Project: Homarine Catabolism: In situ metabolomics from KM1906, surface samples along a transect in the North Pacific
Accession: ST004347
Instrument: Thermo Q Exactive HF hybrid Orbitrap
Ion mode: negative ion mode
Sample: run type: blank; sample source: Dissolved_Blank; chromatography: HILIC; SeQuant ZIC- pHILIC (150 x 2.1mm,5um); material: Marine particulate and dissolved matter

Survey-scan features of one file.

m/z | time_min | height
154.947 | 11.76 | 2.5e6
134.972 | 11.76 | 4.0e5
232.925 | 11.79 | 1.4e6
173.957 | 11.80 | 8.7e5
181.014 | 11.80 | 5.6e5
174.954 | 11.80 | 5.6e5
106.040 | 11.82 | 1.7e6
107.035 | 11.82 | 5.7e5
132.056 | 11.82 | 3.8e5
96.976 | 11.85 | 5.7e5
94.980 | 11.86 | 1.5e7
61.001 | 11.93 | 4.2e5
61.987 | 12.00 | 2.5e6
156.954 | 12.04 | 3.5e5
83.024 | 12.10 | 3.7e5
166.014 | 12.14 | 9.8e5
61.987 | 12.16 | 2.4e6
156.943 | 12.21 | 3.5e5
188.939 | 12.27 | 4.0e5
106.040 | 12.28 | 9.7e5
61.987 | 12.36 | 2.5e6
214.081 | 12.41 | 4.7e5
353.150 | 12.47 | 5.0e6
375.132 | 12.47 | 8.9e5
352.147 | 12.47 | 7.4e5
416.146 | 12.47 | 4.1e5
165.019 | 12.49 | 5.1e5
61.001 | 12.49 | 4.0e5
117.018 | 12.55 | 5.3e5
107.035 | 12.55 | 3.5e5
121.044 | 12.59 | 5.2e6
171.016 | 12.69 | 1.4e6
61.017 | 12.69 | 6.1e5
61.017 | 12.72 | 5.3e5
192.998 | 12.72 | 3.5e5
61.987 | 12.81 | 2.3e6
106.040 | 12.81 | 2.2e6
107.035 | 12.81 | 7.0e5
109.040 | 12.81 | 5.7e5
83.024 | 12.81 | 5.4e5
228.932 | 12.81 | 4.9e5
91.029 | 12.81 | 3.9e5
162.960 | 13.01 | 7.0e5
61.987 | 13.03 | 2.2e6
61.001 | 13.19 | 3.6e5
61.987 | 13.20 | 2.0e6
165.019 | 13.22 | 4.6e5
90.970 | 13.26 | 4.4e5
61.017 | 13.30 | 7.1e5
214.080 | 13.30 | 5.4e5
211.913 | 13.30 | 4.7e5
210.060 | 13.30 | 3.7e5
106.040 | 13.33 | 1.9e6
107.035 | 13.33 | 6.3e5
141.000 | 13.33 | 3.6e5
181.014 | 13.37 | 8.7e5
61.987 | 13.40 | 2.1e6
109.040 | 13.48 | 7.0e5
132.056 | 13.48 | 5.3e5
145.051 | 13.48 | 3.5e5
106.040 | 13.61 | 2.9e6
83.024 | 13.61 | 6.3e5
145.051 | 13.61 | 3.8e5
61.987 | 13.64 | 2.0e6
61.017 | 13.68 | 5.0e5
61.987 | 13.70 | 2.0e6
61.001 | 13.82 | 4.3e5
61.987 | 13.84 | 1.9e6
109.040 | 13.84 | 6.5e5
106.040 | 13.86 | 2.5e6
107.035 | 13.86 | 7.2e5
83.024 | 13.86 | 5.8e5
132.056 | 13.86 | 5.3e5
91.029 | 13.86 | 4.1e5
109.040 | 13.90 | 6.9e5
90.970 | 13.92 | 5.2e5
80.964 | 13.93 | 5.6e5
200.986 | 14.01 | 5.6e6
61.017 | 14.01 | 4.9e5
107.035 | 14.06 | 4.6e5
61.987 | 14.22 | 1.8e6
80.964 | 14.22 | 5.7e5
106.040 | 14.26 | 1.4e6
88.987 | 14.31 | 2.2e6
106.040 | 14.36 | 2.0e6
98.955 | 14.36 | 1.3e6
118.941 | 14.36 | 1.2e6
270.926 | 14.36 | 6.7e5
107.035 | 14.36 | 6.1e5
132.056 | 14.36 | 4.5e5
252.915 | 14.36 | 4.0e5
138.970 | 14.37 | 9.1e5
238.891 | 14.37 | 3.7e5
61.017 | 14.39 | 8.8e5
211.912 | 14.39 | 4.4e5
61.017 | 14.42 | 5.9e5
96.976 | 14.46 | 4.2e5
62.996 | 14.48 | 8.5e6
106.040 | 14.48 | 7.5e6
107.035 | 14.48 | 1.8e6
